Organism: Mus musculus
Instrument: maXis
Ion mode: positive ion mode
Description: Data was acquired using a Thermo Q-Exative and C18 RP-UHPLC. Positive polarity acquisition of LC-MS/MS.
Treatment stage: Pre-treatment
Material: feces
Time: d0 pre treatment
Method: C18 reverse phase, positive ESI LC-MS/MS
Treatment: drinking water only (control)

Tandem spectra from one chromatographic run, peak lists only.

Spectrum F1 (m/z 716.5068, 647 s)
above 50% of base peak: 716.503. 10-50%: 668.142 482.325. below 10%: 115.080 230.154 438.798 667.802 453.303 598.388 679.482 667.467 273.222 482.822 357.213 477.386 698.339 713.435 502.831.

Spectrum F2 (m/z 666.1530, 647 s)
above 50% of base peak: 447.303 496.345 563.391 117.093. 10-50%: 342.223 409.275 525.367 467.319 313.205 438.804 467.821 487.329 506.350 380.258 505.351 409.784 215.144 438.296.

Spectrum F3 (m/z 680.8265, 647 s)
above 50% of base peak: 351.237 344.224 313.201 612.431 389.254 576.409 433.291 409.270 669.918 480.318 402.270 665.449 616.645 390.261. 10-50%: 255.168 609.709 677.445 150.094.

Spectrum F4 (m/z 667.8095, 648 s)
above 50% of base peak: 667.809. below 10%: 380.255 447.308 467.319 438.297 389.266 505.350 496.841 563.394 409.781 525.369 438.810 409.283 115.078 371.257 313.209 448.307 342.234.

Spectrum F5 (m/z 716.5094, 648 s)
above 50% of base peak: 716.507. below 10%: 424.785 667.812 400.780 668.144 667.462 467.318 496.836 482.827 117.096 622.443 166.133 301.213 482.331 496.339 409.287 424.278 397.301.

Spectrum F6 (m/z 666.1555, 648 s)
above 50% of base peak: 447.308 563.396 409.283 496.845. 10-50%: 371.253 342.228 389.261 380.760 438.305 175.140 564.390 467.323 621.436 380.260 117.094 438.803 429.301 186.135.

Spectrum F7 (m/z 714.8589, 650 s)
above 50% of base peak: 667.480 668.142. 10-50%: 679.486 361.237 395.763 447.306 667.804 342.236 496.349 433.294 477.326 389.262 482.332 402.277 711.453 453.316 621.438 482.840.

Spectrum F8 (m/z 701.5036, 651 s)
above 50% of base peak: 701.501. below 10%: 117.097 158.969 549.379 505.348 670.616 617.803 158.990 389.268 327.233 518.103 682.444 697.825 335.725 447.308 373.256 544.695 660.957.

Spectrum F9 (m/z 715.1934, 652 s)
above 50% of base peak: 482.338 667.808 342.235 554.388 419.274 424.287 175.141 409.278 187.135 711.490 157.110 288.206 408.267 380.266 395.269 667.475 327.237 389.267.

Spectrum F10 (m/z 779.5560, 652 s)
above 50% of base peak: 779.558. 10-50%: 731.178 490.837 644.678 283.038 773.944 244.171 344.727 518.355 563.400 175.142 335.229 237.170 731.041 732.183 775.920 176.040 387.752.

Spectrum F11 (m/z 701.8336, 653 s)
above 50% of base peak: 701.835. below 10%: 447.307 431.288 380.262 158.969 518.868 389.266 402.268 554.386 696.855 665.474 460.314 489.838 459.263 161.031 696.897 699.093 661.805.

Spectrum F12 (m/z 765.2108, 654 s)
above 50% of base peak: 765.213. 10-50%: 417.277 716.501. below 10%: 496.345 512.849 567.676 726.511 729.495 749.713 424.812 277.861 682.460 329.257 671.213 315.240 717.188 453.817 468.821.

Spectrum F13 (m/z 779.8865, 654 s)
above 50% of base peak: 779.886. 10-50%: 729.546 711.701 737.532. below 10%: 233.186 117.100 744.795 718.527 351.730 411.281 723.989 732.175 186.133 461.314 730.825 468.300 320.945 448.370.

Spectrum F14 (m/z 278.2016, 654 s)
above 50% of base peak: 191.094 218.118 233.143 205.109 117.075 179.092 203.094. 10-50%: 204.101 178.084 278.201 105.075 192.101 91.059 155.092 190.084 129.077 219.119 115.058.

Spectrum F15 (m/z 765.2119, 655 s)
above 50% of base peak: 765.216. 10-50%: 716.844. below 10%: 717.516 716.179 717.183 158.968 763.603 343.215 362.938 468.817 468.318 633.451 701.479 701.834 679.225 716.521 210.128 187.927.

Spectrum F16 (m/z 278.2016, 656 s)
above 50% of base peak: 191.094 218.118 205.110 105.074. 10-50%: 233.142 178.085 203.094 117.075 204.102 192.099 91.058 155.092 179.094 278.199 193.109 129.076 190.086 217.111.

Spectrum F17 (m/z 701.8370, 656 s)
above 50% of base peak: 701.840. below 10%: 467.320 375.249 158.969 186.135 518.367 179.124 344.227 547.876 371.253 433.294 495.337 364.243 431.283 429.302 679.477 157.127 489.847.

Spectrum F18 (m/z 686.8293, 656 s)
above 50% of base peak: 686.826. below 10%: 438.307 496.844 389.267 175.142 679.491 302.213 439.311 233.183 409.287 371.254 447.301 467.823 505.353 190.915 108.088 438.808 496.408.

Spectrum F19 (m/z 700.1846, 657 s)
above 50% of base peak: 525.373 489.345 696.723 409.775 549.374 175.141 402.780 409.284 380.257 696.982 431.301 696.474 518.851 402.272. 10-50%: 233.187 518.365 583.419 115.085.

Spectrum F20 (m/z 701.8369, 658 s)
above 50% of base peak: 701.837. below 10%: 373.255 554.395 389.261 315.208 663.460 549.384 533.092 219.166 115.080 351.237 467.328 447.310 489.337 117.098 451.311 402.778 375.249.

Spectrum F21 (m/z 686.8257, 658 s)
above 50% of base peak: 686.825. below 10%: 438.802 467.318 438.310 525.360 447.311 563.397 313.208 409.287 186.131 315.207 331.229 679.484 681.482 389.263 496.853 684.747 380.768.

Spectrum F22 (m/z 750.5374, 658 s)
above 50% of base peak: 750.538. 10-50%: 701.864. below 10%: 438.812 701.497 447.296 315.202 696.492 743.548 685.499 389.261 607.151 438.322 446.308 545.902 679.497 341.222 702.835 281.199.

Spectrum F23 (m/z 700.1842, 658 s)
above 50% of base peak: 380.260 431.290 373.256. 10-50%: 518.856 489.851 402.270 433.298 563.401 431.796 467.331 697.242 696.978 491.340 313.211 607.420 157.131 215.167 506.366.

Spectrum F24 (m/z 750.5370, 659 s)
above 50% of base peak: 750.534. below 10%: 702.170 701.828 417.285 389.265 701.493 475.319 702.489 562.385 737.536 447.310 533.363 702.842 446.304 554.383 467.326 687.149 563.399.

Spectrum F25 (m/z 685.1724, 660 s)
above 50% of base peak: 389.262 496.350 438.302 621.432 313.207 505.355 679.482 331.219 380.759 410.282 554.891 351.239 622.435. 10-50%: 467.323 496.848 447.307 661.505 342.231.

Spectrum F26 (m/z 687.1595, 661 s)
above 50% of base peak: 687.160. below 10%: 447.311 685.470 525.369 621.438 564.389 409.277 679.477 496.353 505.348 389.264 186.129 313.216 255.169 438.308 545.394 117.094 680.476.

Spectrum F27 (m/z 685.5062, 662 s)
above 50% of base peak: 438.306 563.395 496.345 467.325 186.131 447.308 622.438 389.264 505.357. 10-50%: 409.277 525.370 448.310 679.484 117.094 400.272 496.851 555.388 467.823.

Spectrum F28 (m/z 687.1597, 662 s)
above 50% of base peak: 687.159. below 10%: 389.259 447.305 467.323 563.396 438.797 117.098 680.488 409.281 496.845 496.346 380.258 380.759 685.471 429.302 331.222 186.136 351.237.

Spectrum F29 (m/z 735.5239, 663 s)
above 50% of base peak: 735.526. 10-50%: 687.158. below 10%: 686.817 453.302 447.306 687.499 395.269 511.351 733.842 453.814 158.973 117.098 535.364 291.218 621.437 687.830 467.325 563.395.

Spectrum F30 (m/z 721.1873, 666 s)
above 50% of base peak: 721.185. 10-50%: 460.818 117.096 445.283 431.291 460.324 485.352 515.022 438.299 178.917 346.205. below 10%: 382.735 273.712 172.114 402.300 466.745 563.361 374.180.
